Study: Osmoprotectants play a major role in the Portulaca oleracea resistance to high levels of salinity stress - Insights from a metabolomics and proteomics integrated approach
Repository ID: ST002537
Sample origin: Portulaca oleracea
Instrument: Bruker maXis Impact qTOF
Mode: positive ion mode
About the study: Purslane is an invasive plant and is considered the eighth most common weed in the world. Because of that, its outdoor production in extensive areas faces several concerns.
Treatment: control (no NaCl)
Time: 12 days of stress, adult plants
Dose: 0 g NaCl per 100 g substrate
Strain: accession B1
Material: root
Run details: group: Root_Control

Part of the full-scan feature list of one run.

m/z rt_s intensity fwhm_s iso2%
471.4 269 1.6e3 8 -
748.6 269 8.9e2 7 -
693.5 270 1.3e3 4 -
509.4 270 1.2e3 11 -
523.9 270 1.1e3 29 -
868.1 270 1.1e3 9 -
494.4 270 9.2e2 10 -
430.9 270 8.6e2 8 -
354.3 270 9.8e2 10 -
1041.7 270 9.6e2 4 -
307.2 271 2.2e3 9 -
471.8 271 1.1e3 41 -
852.7 271 8.6e2 10 -
493.4 271 2.2e3 11 -
700.8 271 1.2e3 40 -
509.8 271 9.4e2 9 -
323.1 272 2.5e3 7 -
437.5 272 1.4e3 5 -
720.5 272 8.8e2 10 -
327.2 273 1.9e3 10 -
437.5 273 1.4e3 5 -
810.1 273 1.1e3 48 -
286.1 273 1.0e3 17 -
472.5 273 8.5e2 6 -
353.3 273 8.4e2 13 -
954.7 273 1.0e3 14 -
875.3 273 1.0e3 5 -
642.8 273 8.9e2 7 -
778.6 274 9.8e2 10 -
925.7 274 1.2e3 65 -
812.6 274 9.8e2 5 -
601.5 274 8.9e2 10 -
452.4 274 8.5e2 17 -
896.6 275 1.2e3 116 -
830.7 275 8.7e2 10 -
492.8 275 8.6e2 18 -
1099.8 275 8.5e2 5 -
310.9 276 1.9e3 42 -
1012.7 276 9.8e2 32 -
315.2 276 9.6e2 16 -
739.9 276 9.5e2 6 -
926.7 276 9.1e2 4 -
984.2 276 9.7e2 7 -
1070.8 276 9.0e2 9 -
440.9 276 8.3e2 9 -
329.2 277 2.3e3 38 -
897.1 277 9.6e2 35 -
591.5 277 9.0e2 7 -
299.9 277 9.8e2 23 -
839.1 277 9.2e2 25 -
720.2 278 9.3e2 27 -
285.0 278 2.2e3 8 -
669.5 278 1.2e3 10 -
631.5 278 1.0e3 11 -
777.9 278 9.6e2 17 -
805.6 278 9.4e2 8 -
486.3 279 1.1e3 26 -
608.5 279 2.4e3 10 -
817.3 279 1.1e3 33 -
354.3 279 9.4e2 9 -
337.3 279 9.0e2 4 -
616.5 279 8.8e2 10 -
635.5 280 1.4e3 5 -
617.5 280 9.6e2 4 -
640.5 280 2.2e3 9 -
301.1 280 1.9e3 9 -
293.2 281 1.6e3 17 -
868.1 281 1.0e3 33 -
490.9 281 9.4e2 3 -
1041.7 281 9.3e2 17 -
615.5 281 1.6e3 15 -
855.6 281 1.3e3 46 -
438.4 281 1.1e3 74 -
875.3 281 9.5e2 3 -
313.3 281 8.8e2 6 -
473.8 282 1.2e3 63 -
662.1 282 1.0e3 8 -
362.9 282 1.6e3 15 -
955.2 282 1.2e3 69 -
661.8 282 1.1e3 58 -
933.3 282 9.5e2 3 -
411.4 283 1.3e3 14 -
809.6 283 1.2e3 71 -
297.2 283 8.7e2 16 -
778.2 283 1.3e3 72 -
339.3 283 1.1e3 33 -
285.0 284 2.5e3 11 -
308.2 284 9.6e2 25 -
307.2 284 2.4e3 9 -
406.3 284 9.5e2 24 -
875.0 284 9.2e2 27 -
331.9 284 9.2e2 3 -
635.5 285 2.1e3 4 -
617.5 285 1.2e3 5 -
722.5 285 1.1e3 10 -
623.0 285 1.0e3 6 -
1100.3 285 9.5e2 28 -
856.0 285 8.2e2 3 -
327.2 285 1.7e3 8 -
984.2 285 1.2e3 36 -
